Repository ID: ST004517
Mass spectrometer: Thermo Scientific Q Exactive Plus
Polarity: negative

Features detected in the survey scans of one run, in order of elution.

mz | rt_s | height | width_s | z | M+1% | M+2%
155.0464 | 77 | 1.6e5 | 4 | - | - | -
344.1102 | 77 | 1.5e5 | 3 | - | - | -
485.1516 | 77 | 1.5e5 | 3 | - | - | -
85.0296 | 77 | 1.4e5 | 3 | - | - | -
647.2037 | 77 | 1.4e5 | 2 | - | - | -
501.1466 | 77 | 1.4e5 | 6 | - | - | -
263.0774 | 77 | 1.3e5 | 5 | - | - | -
272.0893 | 77 | 1.3e5 | 3 | - | - | -
247.0939 | 77 | 1.2e5 | 3 | - | - | -
158.0460 | 77 | 1.2e5 | 3 | - | - | -
321.0834 | 77 | 1.1e5 | 3 | - | - | -
293.0885 | 77 | 1.1e5 | 6 | - | - | -
621.1890 | 77 | 1.1e5 | 5 | - | - | -
187.0016 | 77 | 1.1e5 | 6 | - | - | -
283.1040 | 77 | 1.1e5 | 4 | - | - | -
227.0677 | 77 | 1.1e5 | 6 | - | - | -
198.0410 | 77 | 1.0e5 | 3 | - | - | -
114.0561 | 77 | 1.0e5 | 3 | - | - | -
186.0774 | 77 | 1.0e5 | 5 | - | - | -
262.0394 | 77 | 1.0e5 | 8 | - | - | -
492.1955 | 77 | 1.0e5 | 3 | - | - | -
753.2520 | 77 | 1.0e5 | 4 | - | - | -
253.0933 | 77 | 9.6e4 | 6 | - | - | -
269.0883 | 78 | 5.0e5 | 6 | 1 | 9 | -
182.0462 | 78 | 3.4e5 | 3 | - | - | -
243.9684 | 78 | 2.6e5 | 6 | - | - | -
253.1198 | 78 | 2.0e5 | 8 | - | - | -
342.1200 | 78 | 1.8e5 | 8 | - | - | -
215.1041 | 78 | 1.5e5 | 5 | - | - | -
232.9758 | 78 | 1.4e5 | 6 | - | - | -
97.4398 | 78 | 1.3e5 | 7 | - | - | -
332.1467 | 78 | 1.2e5 | 10 | - | - | -
841.3133 | 78 | 1.0e5 | 4 | - | - | -
306.0583 | 78 | 8.9e4 | 6 | - | - | -
266.0786 | 78 | 7.2e5 | 4 | - | - | -
201.0382 | 78 | 5.7e5 | 5 | - | - | -
180.0305 | 78 | 2.5e5 | 2 | - | - | -
217.0123 | 78 | 1.0e5 | 6 | - | - | -
415.0679 | 78 | 1.0e5 | 3 | - | - | -
222.9921 | 79 | 4.0e5 | 6 | - | - | -
217.1197 | 79 | 2.5e5 | 7 | - | - | -
229.0332 | 79 | 1.2e5 | 9 | - | - | -
173.0821 | 79 | 1.1e5 | 7 | - | - | -
144.0667 | 79 | 1.1e5 | 7 | - | - | -
188.9495 | 79 | 1.0e5 | 9 | - | - | -
170.0461 | 79 | 9.7e4 | 7 | - | - | -
196.9573 | 79 | 9.0e4 | 8 | - | - | -
320.0627 | 80 | 3.0e5 | 5 | - | - | -
429.1254 | 80 | 3.0e5 | 8 | 1 | 17 | -
286.1048 | 80 | 2.8e5 | 6 | - | - | -
221.0669 | 80 | 2.8e5 | 8 | - | - | -
515.1618 | 80 | 1.7e5 | 5 | - | - | -
267.1467 | 80 | 1.2e5 | 4 | - | - | -
179.0213 | 81 | 1.7e5 | 4 | - | - | -
159.0584 | 81 | 9.9e4 | 5 | - | - | -
258.1826 | 81 | 9.5e4 | 4 | - | - | -
249.0983 | 82 | 8.2e5 | 5 | 1 | 11 | -
221.0063 | 82 | 8.0e5 | 5 | 1 | 6 | 9
231.1352 | 82 | 4.1e5 | 4 | - | - | -
372.1052 | 82 | 1.9e5 | 5 | - | - | -
282.0656 | 82 | 1.9e5 | 6 | - | - | -
248.0542 | 82 | 1.5e5 | 3 | - | - | -
373.1731 | 82 | 1.5e5 | 5 | - | - | -
190.9289 | 82 | 9.8e4 | 8 | - | - | -
303.0837 | 82 | 6.4e5 | 4 | 1 | 14 | -
340.1405 | 82 | 6.3e5 | 3 | 1 | 16 | -
203.1040 | 82 | 6.2e5 | 4 | 1 | 9 | -
189.0407 | 82 | 4.3e5 | 5 | - | - | -
225.0885 | 82 | 2.6e5 | 29 | 1 | 13 | -
369.1407 | 82 | 1.5e5 | 4 | - | - | -
215.0677 | 82 | 9.2e4 | 17 | - | - | -
121.0296 | 83 | 4.8e5 | 6 | 1 | 7 | -
319.1404 | 83 | 1.7e5 | 4 | - | - | -
223.0285 | 83 | 1.3e5 | 8 | - | - | -
141.0559 | 83 | 1.2e5 | 4 | - | - | -
169.0620 | 83 | 1.1e5 | 6 | - | - | -
227.0556 | 83 | 1.1e5 | 5 | - | - | -
123.0452 | 83 | 1.0e5 | 4 | - | - | -
310.0353 | 83 | 1.0e5 | 4 | - | - | -
130.0511 | 84 | 5.7e5 | 6 | - | - | -
174.0774 | 84 | 4.4e5 | 5 | - | - | -
365.0662 | 84 | 2.4e5 | 3 | 1 | 10 | -
213.0520 | 84 | 1.9e5 | 10 | - | - | -
219.0777 | 84 | 1.9e5 | 5 | - | - | -
258.1462 | 84 | 1.8e5 | 8 | - | - | -
324.1020 | 84 | 1.5e5 | 5 | 1 | 20 | -
88.0405 | 84 | 1.5e5 | 7 | - | - | -
418.1106 | 84 | 1.4e5 | 4 | - | - | -
304.1517 | 84 | 1.3e5 | 7 | - | - | -
185.0067 | 84 | 1.0e5 | 7 | - | - | -
439.1389 | 85 | 2.9e5 | 4 | 1 | 18 | -
87.0088 | 85 | 2.3e5 | 352 | - | - | -
147.0664 | 85 | 2.1e5 | 8 | - | - | -
175.0160 | 85 | 1.5e5 | 7 | - | - | -
495.1838 | 85 | 1.3e5 | 4 | 1 | 33 | -
284.1256 | 85 | 9.9e4 | 13 | - | - | -
321.1195 | 85 | 9.7e4 | 5 | - | - | -
382.1255 | 85 | 9.4e4 | 4 | - | - | -
115.0038 | 86 | 1.1e6 | 4 | - | - | -
302.1361 | 86 | 3.8e5 | 13 | 1 | 15 | -
230.1148 | 86 | 2.3e5 | 5 | - | - | -
263.0710 | 86 | 1.2e6 | 5 | 1 | 9 | 4
260.0236 | 87 | 4.9e5 | 4 | 1 | 15 | -
179.0021 | 87 | 3.5e5 | 5 | - | - | -
187.1090 | 87 | 3.2e5 | 5 | - | - | -
272.0780 | 87 | 1.6e5 | 8 | - | - | -
187.0251 | 87 | 4.3e5 | 8 | 1 | 5 | -
131.0350 | 87 | 3.7e5 | 6 | - | - | -
244.1304 | 87 | 3.1e5 | 5 | 1 | 14 | -
315.0338 | 87 | 2.9e5 | 6 | 1 | 13 | -
87.0451 | 87 | 1.6e5 | 7 | - | - | -
346.9712 | 87 | 1.0e5 | 4 | - | - | -
373.0392 | 87 | 1.0e5 | 3 | - | - | -
147.0301 | 88 | 6.7e5 | 4 | - | - | -
360.1417 | 88 | 2.9e5 | 7 | - | - | -
273.0021 | 88 | 2.5e5 | 8 | - | - | -
292.1042 | 88 | 2.0e5 | 4 | - | - | -
663.1996 | 88 | 1.6e5 | 5 | 1 | 31 | -
379.1724 | 88 | 9.0e4 | 12 | - | - | -
406.9921 | 88 | 9.0e4 | 6 | - | - | -
287.9578 | 89 | 5.4e5 | 8 | - | - | -
296.9734 | 89 | 2.8e5 | 7 | - | - | -
305.0670 | 89 | 2.6e5 | 9 | 1 | 20 | -
214.9966 | 89 | 1.8e5 | 8 | - | - | -
257.9476 | 89 | 1.3e5 | 11 | - | - | -
259.0042 | 89 | 9.4e4 | 7 | - | - | -
400.1113 | 89 | 7.3e5 | 4 | 1 | 17 | -
235.0462 | 89 | 4.1e5 | 5 | 1 | 8 | -
246.0622 | 89 | 3.1e5 | 4 | 1 | 18 | -
100.0404 | 89 | 1.4e5 | 5 | - | - | -
117.3323 | 89 | 1.0e5 | 7 | - | - | -
142.0511 | 90 | 7.8e5 | 5 | 1 | 7 | -
288.9658 | 90 | 7.2e5 | 8 | 1 | 9 | -
282.0847 | 90 | 4.1e5 | 7 | 1 | 13 | -
340.0678 | 90 | 1.3e5 | 4 | - | - | -
385.1006 | 90 | 5.5e5 | 4 | 1 | 16 | -
186.0409 | 90 | 1.4e5 | 5 | - | - | -
310.0418 | 90 | 1.4e5 | 9 | - | - | -
192.9814 | 90 | 1.3e5 | 6 | - | - | -
288.1206 | 90 | 1.3e5 | 5 | - | - | -
410.1672 | 90 | 9.6e4 | 8 | - | - | -
274.1413 | 90 | 8.9e4 | 6 | - | - | -
267.0739 | 91 | 1.0e6 | 4 | 1 | 10 | -
222.0410 | 91 | 5.3e5 | 5 | - | - | -
231.1353 | 91 | 3.5e5 | 5 | 1 | 12 | -
218.0673 | 91 | 2.7e5 | 7 | - | - | -
224.9524 | 91 | 1.6e5 | 11 | - | - | -
273.0734 | 91 | 1.2e5 | 5 | - | - | -
185.0098 | 91 | 1.9e5 | 3 | - | - | -
173.0934 | 92 | 4.3e5 | 4 | - | - | -
216.9445 | 92 | 2.1e5 | 12 | - | - | -
424.1401 | 92 | 5.6e5 | 12 | 1 | 15 | -
217.1197 | 92 | 2.2e5 | 5 | 1 | 10 | -
135.0123 | 92 | 1.4e5 | 5 | - | - | -
488.2006 | 92 | 9.4e4 | 5 | - | - | -
103.0402 | 92 | 1.1e6 | 5 | 1 | 5 | -
237.0079 | 92 | 3.0e5 | 11 | - | - | -
434.1785 | 93 | 1.0e5 | 12 | - | - | -
283.0689 | 93 | 1.3e5 | 5 | - | - | -
164.0720 | 94 | 2.9e5 | 14 | - | - | -
259.0940 | 94 | 1.9e5 | 5 | 1 | 12 | -
302.0338 | 94 | 9.5e4 | 12 | - | - | -
245.1147 | 94 | 8.2e5 | 6 | 1 | 12 | -
205.0357 | 95 | 4.1e5 | 6 | 1 | 9 | -
292.1407 | 95 | 3.6e5 | 11 | 1 | 14 | -
190.0184 | 95 | 2.9e5 | 6 | - | - | -
96.9697 | 97 | 4.1e5 | 88 | - | - | -
133.0509 | 97 | 2.4e5 | 5 | 1 | 7 | -
327.0518 | 97 | 2.2e5 | 6 | 1 | 10 | 15
144.0668 | 97 | 1.2e5 | 8 | - | - | -
276.0181 | 97 | 2.4e5 | 7 | 1 | 8 | 8
603.1789 | 97 | 2.3e5 | 9 | 1 | 22 | 7
454.1938 | 97 | 1.4e5 | 9 | - | - | -
284.0260 | 97 | 1.4e5 | 6 | - | - | -
205.0657 | 98 | 1.5e5 | 6 | - | - | -
153.0326 | 98 | 1.3e5 | 5 | - | - | -
345.1421 | 99 | 9.0e4 | 7 | 1 | 16 | -
266.0900 | 100 | 5.9e5 | 6 | 1 | 10 | -
125.0358 | 100 | 2.5e5 | 7 | 1 | 6 | -
207.0878 | 100 | 9.5e4 | 36 | - | - | -
231.0991 | 101 | 1.1e6 | 6 | 1 | 9 | 2
213.0886 | 101 | 2.9e5 | 6 | 1 | 9 | -
253.1199 | 102 | 1.5e5 | 35 | - | - | -
223.0287 | 103 | 1.1e5 | 7 | - | - | -
251.0791 | 104 | 8.7e5 | 7 | 1 | 10 | 5
180.0531 | 104 | 2.3e5 | 7 | - | - | -
378.0982 | 105 | 1.2e5 | 7 | 1 | 13 | -
182.0463 | 106 | 1.9e5 | 7 | 1 | 11 | -
374.1575 | 106 | 9.9e4 | 7 | 1 | 17 | -
265.0934 | 106 | 9.3e4 | 7 | - | - | -
226.0362 | 106 | 2.2e5 | 17 | 1 | 11 | -
183.0303 | 107 | 1.2e5 | 27 | - | - | -
216.0340 | 107 | 9.6e4 | 6 | 1 | 11 | -
259.1304 | 108 | 4.0e5 | 8 | 1 | 12 | -
219.0779 | 109 | 2.3e5 | 6 | 1 | 12 | -
163.0615 | 109 | 6.5e5 | 3 | - | - | -
205.0358 | 110 | 1.9e5 | 7 | - | - | -
332.1470 | 110 | 1.4e5 | 11 | 1 | 13 | -
245.0606 | 111 | 5.5e5 | 6 | 1 | 10 | 4
277.0869 | 111 | 1.5e5 | 6 | 1 | 12 | -
163.0615 | 112 | 8.3e5 | 4 | 1 | 6 | -
254.0676 | 112 | 1.5e5 | 7 | 1 | 12 | -
442.1950 | 112 | 1.4e5 | 8 | - | - | -
177.0408 | 114 | 1.1e5 | 7 | - | - | -
478.1807 | 114 | 1.0e5 | 5 | 1 | 20 | -
495.1710 | 114 | 1.0e5 | 6 | 1 | 21 | -
181.0371 | 116 | 2.2e5 | 7 | 1 | 7 | -
169.0146 | 116 | 3.9e5 | 5 | - | - | -
346.1261 | 117 | 1.2e6 | 7 | 1 | 14 | 2
201.1249 | 118 | 2.3e5 | 7 | 1 | 11 | -
328.1155 | 118 | 1.5e5 | 8 | 1 | 17 | -
283.0689 | 118 | 1.3e5 | 7 | 1 | 11 | -
211.0728 | 120 | 2.1e5 | 8 | 1 | 9 | -
245.0671 | 120 | 1.4e5 | 7 | 1 | 10 | -
231.0990 | 120 | 1.3e5 | 8 | - | - | -
169.0145 | 121 | 6.8e5 | 6 | 1 | 8 | -
288.1206 | 121 | 5.9e5 | 7 | 1 | 12 | 2
403.1475 | 121 | 4.9e5 | 7 | 1 | 16 | 3
421.1834 | 123 | 1.4e5 | 9 | 1 | 18 | -
88.9882 | 124 | 7.5e5 | 24 | - | - | -
147.0665 | 124 | 4.2e5 | 6 | - | - | -
117.0195 | 126 | 5.6e5 | 11 | - | - | -
147.0665 | 127 | 6.9e5 | 5 | 1 | 6 | -
307.0676 | 127 | 3.3e5 | 7 | 1 | 13 | -
187.0252 | 127 | 2.0e5 | 7 | 1 | 9 | -
237.0885 | 127 | 1.6e5 | 7 | 1 | 12 | -
218.9973 | 128 | 4.7e5 | 7 | 1 | 7 | 5
249.0079 | 128 | 1.4e5 | 7 | 1 | 9 | -
378.0983 | 129 | 1.2e5 | 8 | 1 | 14 | -
192.0341 | 130 | 1.1e5 | 7 | - | - | -
135.0124 | 131 | 2.7e5 | 7 | 1 | 4 | 4
359.1579 | 131 | 2.0e5 | 8 | 1 | 15 | -
302.1363 | 131 | 1.7e5 | 11 | 1 | 13 | -
88.9882 | 132 | 7.0e5 | 18 | - | - | -
215.0566 | 133 | 1.3e5 | 12 | 1 | 11 | -
205.0358 | 134 | 1.5e5 | 7 | 1 | 8 | -
112.9858 | 134 | 4.7e5 | 3 | - | - | -
161.9870 | 137 | 1.4e5 | 7 | - | - | -
475.1689 | 137 | 1.1e5 | 8 | 1 | 20 | -
112.9858 | 138 | 4.6e5 | 7 | - | - | -
215.1405 | 139 | 5.6e5 | 7 | 1 | 11 | -
164.0721 | 141 | 4.5e5 | 3 | - | - | -
245.1148 | 142 | 3.0e5 | 13 | 1 | 13 | -
125.0246 | 144 | 4.7e5 | 9 | 1 | 6 | -
164.0720 | 145 | 1.1e6 | 3 | - | - | -
112.9858 | 145 | 4.3e5 | 4 | - | - | -
165.0421 | 145 | 2.9e5 | 10 | 1 | 7 | -
295.0940 | 148 | 1.1e6 | 8 | 1 | 13 | 2
183.0303 | 148 | 1.8e5 | 10 | - | - | -
139.0403 | 148 | 4.3e5 | 8 | 1 | 8 | -
115.0402 | 148 | 1.1e5 | 18 | - | - | -
144.0669 | 148 | 1.3e5 | 8 | 1 | 8 | -
197.0096 | 149 | 9.1e4 | 7 | 1 | 11 | -
277.0868 | 150 | 5.0e5 | 7 | 1 | 11 | 4
190.0184 | 151 | 1.2e5 | 8 | - | - | -
279.0992 | 151 | 1.1e5 | 8 | 1 | 14 | -
270.1101 | 153 | 1.0e5 | 12 | 1 | 13 | -
218.9973 | 155 | 1.2e5 | 7 | 1 | 8 | -
477.1255 | 157 | 2.2e5 | 13 | 1 | 23 | -
332.1469 | 157 | 1.4e5 | 15 | 1 | 13 | -
287.0889 | 158 | 1.1e6 | 10 | 1 | 12 | 2
241.0834 | 158 | 5.9e5 | 9 | 1 | 11 | 1
112.9857 | 158 | 4.8e5 | 12 | - | - | -
173.0822 | 158 | 1.3e5 | 8 | 1 | 11 | -
304.0790 | 159 | 7.5e5 | 9 | 1 | 11 | -
165.0751 | 160 | 7.1e5 | 2 | - | - | -
326.1250 | 160 | 2.0e5 | 21 | 1 | 21 | -
88.0041 | 160 | 1.1e5 | 154 | - | - | -
310.0025 | 161 | 2.5e5 | 19 | - | - | -
88.9882 | 162 | 7.7e5 | 27 | - | - | -
193.0178 | 162 | 2.5e5 | 6 | 1 | 8 | 6
429.0756 | 162 | 1.5e5 | 8 | 1 | 25 | 16
218.0131 | 162 | 1.2e5 | 6 | 1 | 8 | -
232.0594 | 163 | 2.4e5 | 12 | 1 | 10 | -
147.0453 | 163 | 2.0e5 | 9 | 1 | 9 | -
318.0102 | 163 | 1.3e5 | 16 | - | - | -
316.1518 | 163 | 1.3e5 | 20 | 1 | 16 | -
254.0674 | 164 | 1.2e5 | 9 | 1 | 14 | -
192.0340 | 165 | 1.2e5 | 8 | - | - | -
217.1197 | 166 | 4.4e5 | 8 | 1 | 9 | -
306.0770 | 166 | 2.2e5 | 9 | - | - | -
145.0509 | 167 | 1.3e5 | 10 | - | - | -
112.9857 | 168 | 4.5e5 | 4 | - | - | -
481.1582 | 168 | 9.6e4 | 9 | 1 | 21 | -
206.9972 | 168 | 1.8e5 | 9 | 1 | 6 | 5
406.1836 | 169 | 2.2e5 | 12 | 1 | 16 | -
112.9857 | 171 | 4.3e5 | 4 | - | - | -
253.1310 | 174 | 1.2e5 | 10 | 1 | 14 | -
88.9882 | 177 | 6.5e5 | 6 | - | - | -
244.1306 | 177 | 4.4e5 | 8 | 1 | 11 | -
258.1462 | 178 | 3.2e5 | 8 | 1 | 13 | -
117.0194 | 178 | 2.9e5 | 564 | - | - | -
201.1248 | 181 | 8.1e5 | 8 | 1 | 10 | -
346.1623 | 181 | 9.8e4 | 11 | 1 | 18 | -
303.1024 | 183 | 1.0e5 | 9 | 1 | 14 | -
112.9857 | 183 | 4.5e5 | 18 | - | - | -
131.0351 | 186 | 7.5e5 | 8 | 1 | 5 | -
156.0668 | 186 | 2.7e5 | 10 | 1 | 7 | -
88.9882 | 187 | 7.2e5 | 23 | - | - | -
226.0361 | 191 | 8.5e5 | 9 | 1 | 10 | 1
360.1417 | 191 | 6.5e5 | 9 | 1 | 15 | 2
183.0301 | 191 | 4.4e5 | 8 | 1 | 9 | -
231.1353 | 192 | 2.7e5 | 8 | 1 | 11 | -
112.9857 | 193 | 4.7e5 | 8 | - | - | -
217.1197 | 193 | 3.5e5 | 7 | 1 | 10 | -
187.1091 | 194 | 1.2e6 | 8 | 1 | 8 | 1
277.0833 | 196 | 1.2e5 | 8 | 1 | 15 | -
316.1517 | 198 | 1.3e5 | 13 | 1 | 14 | -
244.1306 | 200 | 1.6e5 | 8 | 1 | 10 | -
264.0551 | 201 | 3.9e5 | 8 | 1 | 10 | 4
190.9288 | 202 | 3.1e5 | 166 | - | - | -
269.0671 | 202 | 1.1e5 | 14 | 1 | 13 | -
315.0728 | 202 | 1.1e5 | 12 | 1 | 14 | -
228.0340 | 203 | 1.7e5 | 8 | 1 | 10 | -
259.1303 | 203 | 4.7e5 | 8 | - | - | -
198.9367 | 204 | 4.6e5 | 266 | - | - | -
235.9264 | 204 | 2.5e5 | 265 | - | - | -
197.0459 | 204 | 1.4e5 | 8 | 1 | 11 | -
218.1037 | 205 | 6.1e5 | 9 | 1 | 10 | -
302.1362 | 205 | 1.7e5 | 10 | 1 | 14 | -
203.0829 | 206 | 1.3e5 | 83 | 1 | 14 | -
146.9388 | 207 | 2.0e5 | 167 | - | - | -
207.9315 | 207 | 2.6e5 | 265 | - | - | -
214.8804 | 207 | 1.4e5 | 54 | - | - | -
258.1463 | 209 | 2.2e5 | 8 | 1 | 12 | -
88.9881 | 209 | 6.3e5 | 26 | - | - | -
241.8993 | 209 | 1.3e5 | 53 | - | - | -
374.1573 | 209 | 1.0e5 | 10 | - | - | -
593.1308 | 210 | 1.2e5 | 12 | - | - | -
288.1569 | 210 | 9.0e4 | 10 | 1 | 14 | -
207.0877 | 211 | 9.0e5 | 9 | 1 | 8 | 1
146.9661 | 214 | 2.0e5 | 84 | - | - | -
179.0386 | 215 | 3.3e5 | 7 | 1 | 7 | 5
221.0669 | 216 | 1.9e5 | 8 | 1 | 9 | -
112.9857 | 218 | 4.9e5 | 23 | - | - | -
201.1247 | 219 | 4.6e5 | 6 | 1 | 9 | -
255.0514 | 219 | 2.7e5 | 6 | 1 | 11 | -
187.1090 | 221 | 1.1e6 | 6 | 1 | 9 | -
407.1572 | 221 | 1.3e5 | 6 | 1 | 21 | 7
346.1622 | 222 | 1.2e5 | 8 | 1 | 13 | -
231.1352 | 223 | 2.9e5 | 6 | 1 | 9 | -
112.9857 | 224 | 4.9e5 | 7 | - | - | -
359.1576 | 225 | 1.7e5 | 8 | 1 | 16 | -
221.0934 | 225 | 1.0e5 | 6 | 1 | 12 | -
323.0381 | 227 | 1.2e5 | 5 | 1 | 11 | 9
481.1581 | 228 | 3.0e5 | 6 | 1 | 21 | 5
161.0457 | 228 | 2.8e5 | 9 | - | - | -
305.0670 | 229 | 9.6e5 | 7 | 1 | 16 | -
279.0990 | 229 | 1.9e5 | 38 | - | - | -
368.0627 | 229 | 2.6e5 | 7 | 1 | 16 | -
330.1675 | 230 | 1.1e5 | 6 | 1 | 14 | -
310.1161 | 231 | 4.1e5 | 4 | 1 | 10 | 3
454.1947 | 231 | 1.6e5 | 10 | 1 | 22 | -
307.0674 | 232 | 1.5e5 | 5 | 1 | 14 | -
117.0558 | 232 | 6.8e5 | 3 | - | - | -
374.1572 | 233 | 2.0e5 | 5 | 1 | 15 | -
206.0461 | 234 | 3.3e5 | 5 | - | - | -
252.9785 | 235 | 1.7e5 | 6 | - | - | -
153.0195 | 235 | 5.3e5 | 6 | 1 | 8 | -
236.0567 | 235 | 1.4e5 | 5 | 1 | 13 | -
424.0712 | 236 | 1.9e5 | 4 | 1 | 21 | -
316.1517 | 236 | 1.7e5 | 8 | - | - | -
277.1196 | 236 | 6.0e5 | 6 | 1 | 16 | 1
112.9857 | 238 | 5.3e5 | 15 | - | - | -
362.1395 | 238 | 4.9e5 | 5 | 1 | 16 | 4
149.0279 | 238 | 1.9e5 | 5 | - | - | -
909.4597 | 239 | 1.9e5 | 4 | 1 | 43 | 14
344.1831 | 239 | 1.3e5 | 4 | 1 | 15 | -
184.0618 | 242 | 2.8e5 | 5 | 1 | 9 | -
354.1059 | 243 | 3.1e5 | 4 | 1 | 13 | -
308.1103 | 243 | 1.1e5 | 5 | - | - | -
149.0279 | 243 | 3.1e5 | 5 | - | - | -
229.1560 | 244 | 7.3e5 | 4 | 1 | 11 | -
593.1311 | 244 | 3.6e5 | 6 | 1 | 32 | 8
389.0730 | 244 | 1.2e5 | 4 | 1 | 20 | -
385.1732 | 245 | 3.4e5 | 8 | 1 | 17 | -
316.1153 | 246 | 2.1e5 | 4 | 1 | 13 | -
203.0564 | 247 | 1.5e5 | 4 | 1 | 10 | -
333.0763 | 247 | 1.9e5 | 3 | 1 | 16 | -
279.1087 | 247 | 1.0e5 | 3 | 1 | 13 | -
447.1735 | 248 | 4.9e5 | 4 | 1 | 18 | 3
316.1516 | 248 | 1.7e5 | 6 | 1 | 14 | -
112.9857 | 250 | 5.3e5 | 13 | - | - | -
305.0813 | 250 | 1.4e5 | 5 | 1 | 13 | -
302.1360 | 252 | 5.8e5 | 6 | 1 | 14 | 2
358.1987 | 252 | 1.2e5 | 4 | 1 | 16 | -
362.1394 | 253 | 1.7e5 | 4 | 1 | 15 | -
343.1989 | 254 | 1.2e5 | 4 | 1 | 20 | -
332.1467 | 254 | 2.0e5 | 4 | 1 | 17 | -
176.0389 | 255 | 1.9e5 | 5 | - | - | -
451.1392 | 257 | 1.6e5 | 6 | 1 | 20 | -
360.1418 | 257 | 2.7e5 | 5 | 1 | 15 | -
330.2039 | 257 | 9.2e4 | 4 | 1 | 15 | -
329.1835 | 258 | 1.2e5 | 4 | 1 | 13 | -
386.1097 | 259 | 3.8e5 | 3 | 1 | 19 | 3
316.1517 | 259 | 1.9e5 | 10 | 1 | 15 | -
251.1042 | 259 | 1.6e5 | 4 | 1 | 14 | -
153.0195 | 259 | 1.1e5 | 7 | - | - | -
365.1358 | 260 | 5.2e5 | 9 | 1 | 17 | 2
307.0827 | 260 | 1.4e5 | 42 | - | - | -
